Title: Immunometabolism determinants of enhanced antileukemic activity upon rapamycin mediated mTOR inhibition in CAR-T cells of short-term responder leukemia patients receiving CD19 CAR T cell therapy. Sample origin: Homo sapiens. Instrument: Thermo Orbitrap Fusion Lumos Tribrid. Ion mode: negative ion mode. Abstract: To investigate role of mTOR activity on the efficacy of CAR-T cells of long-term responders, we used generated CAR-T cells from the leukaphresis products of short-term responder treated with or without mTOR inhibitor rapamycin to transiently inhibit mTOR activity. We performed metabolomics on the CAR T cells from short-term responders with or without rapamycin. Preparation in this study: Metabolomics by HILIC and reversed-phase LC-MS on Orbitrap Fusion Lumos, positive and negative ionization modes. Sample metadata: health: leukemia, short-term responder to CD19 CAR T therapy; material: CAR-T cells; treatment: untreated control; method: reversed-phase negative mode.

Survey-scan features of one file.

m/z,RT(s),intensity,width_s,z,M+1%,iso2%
1342.085,64,4.2e5,4,-,-,-
1251.764,64,3.9e5,4,-,-,-
1279.422,64,3.9e5,2,-,-,-
1178.791,64,3.9e5,4,-,-,-
1211.435,64,3.8e5,3,-,-,-
1149.274,64,3.8e5,3,2,127,-
1013.298,64,3.7e5,4,2,156,-
1161.452,64,3.5e5,4,-,-,-
1472.733,64,3.4e5,3,-,-,-
1184.114,64,3.4e5,4,-,-,-
1311.255,64,3.4e5,4,-,-,-
1387.410,64,3.3e5,3,-,-,-
1297.093,64,3.2e5,3,-,-,-
1365.080,64,3.1e5,3,-,-,-
1386.729,64,2.9e5,3,-,-,-
1420.722,64,2.9e5,2,-,-,-
1053.464,64,2.7e5,2,-,-,-
979.485,64,7.1e5,4,-,-,-
1284.747,64,7.0e5,4,-,-,-
1141.286,64,6.7e5,4,2,75,-
1138.456,64,5.9e5,4,-,-,-
1065.145,64,5.9e5,4,-,-,-
1235.280,64,5.8e5,4,-,-,-
1228.771,64,5.8e5,4,-,-,-
1070.469,64,5.6e5,4,-,-,-
1143.447,64,5.5e5,4,-,-,-
1296.759,64,5.4e5,4,-,-,-
1093.132,64,5.0e5,4,3,105,-
1277.261,64,4.9e5,4,-,-,-
1048.141,64,4.8e5,4,-,-,-
1081.286,64,4.8e5,4,2,93,-
843.330,64,4.6e5,5,2,82,-
1234.096,64,4.5e5,3,-,-,-
1133.466,64,4.5e5,4,3,163,-
1030.134,64,4.5e5,3,-,-,-
892.796,64,4.4e5,5,-,-,-
911.318,64,4.4e5,6,2,96,-
1352.734,64,4.1e5,4,-,-,-
1201.120,64,3.8e5,4,-,-,-
1206.776,64,3.8e5,5,-,-,-
1345.248,64,3.6e5,4,-,-,-
934.160,64,3.4e5,4,-,-,-
484.871,64,3.2e5,2,-,-,-
631.380,64,3.0e5,5,-,-,-
638.866,64,2.9e5,4,-,-,-
1379.241,64,2.4e5,4,-,-,-
552.858,65,6.1e5,4,-,-,-
620.846,66,7.4e5,6,-,-,-
824.809,66,6.5e5,4,-,-,-
734.830,66,5.8e5,4,-,-,-
656.818,66,5.6e5,4,-,-,-
724.799,66,5.3e5,6,-,-,-
284.916,66,4.6e5,2,-,-,-
128.960,67,4.0e5,6,-,-,-
722.732,67,5.4e5,3,-,-,-
514.760,67,4.0e5,3,-,-,-
406.776,68,6.9e5,3,-,-,-
280.874,68,5.9e5,3,-,-,-
368.757,69,5.9e5,2,-,-,-
428.712,69,5.4e5,2,-,-,-
670.822,69,5.0e5,4,-,-,-
356.777,69,4.6e5,2,-,-,-
238.863,69,3.4e5,4,-,-,-
588.885,69,7.3e5,2,-,-,-
354.828,69,7.0e5,4,-,-,-
288.817,69,6.9e5,2,-,-,-
394.799,69,6.3e5,3,-,-,-
286.819,69,5.7e5,2,-,-,-
366.760,69,4.9e5,2,-,-,-
356.825,69,4.8e5,4,-,-,-
408.775,69,4.0e5,4,-,-,-
173.104,69,3.8e5,4,-,-,-
497.172,70,6.9e5,4,-,-,-
592.927,70,4.5e5,3,-,-,-
474.787,70,3.9e5,10,-,-,-
336.840,70,3.3e5,5,-,-,-
476.784,70,2.8e5,7,-,-,-
278.858,70,2.6e5,7,-,-,-
301.925,70,2.5e5,2,-,-,-
214.049,70,2.3e5,4,-,-,-
534.968,70,7.0e5,3,-,-,-
170.902,70,6.1e5,8,-,-,-
454.803,70,5.8e5,11,-,-,-
243.966,70,5.5e5,4,-,-,-
132.030,70,5.0e5,4,-,-,-
596.969,70,4.8e5,4,-,-,-
416.829,70,4.3e5,9,-,-,-
158.847,70,3.6e5,11,-,-,-
345.946,70,3.6e5,4,-,-,-
512.761,70,3.4e5,9,-,-,-
168.028,70,3.3e5,3,-,-,-
348.820,70,3.2e5,8,-,-,-
536.965,70,2.9e5,2,-,-,-
258.874,70,2.8e5,9,-,-,-
510.764,70,2.7e5,8,-,-,-
227.984,70,2.6e5,4,-,-,-
363.925,70,2.1e5,2,-,-,-
228.861,70,1.9e5,5,-,-,-
654.928,70,1.7e5,2,-,-,-
253.086,70,1.6e5,3,-,-,-
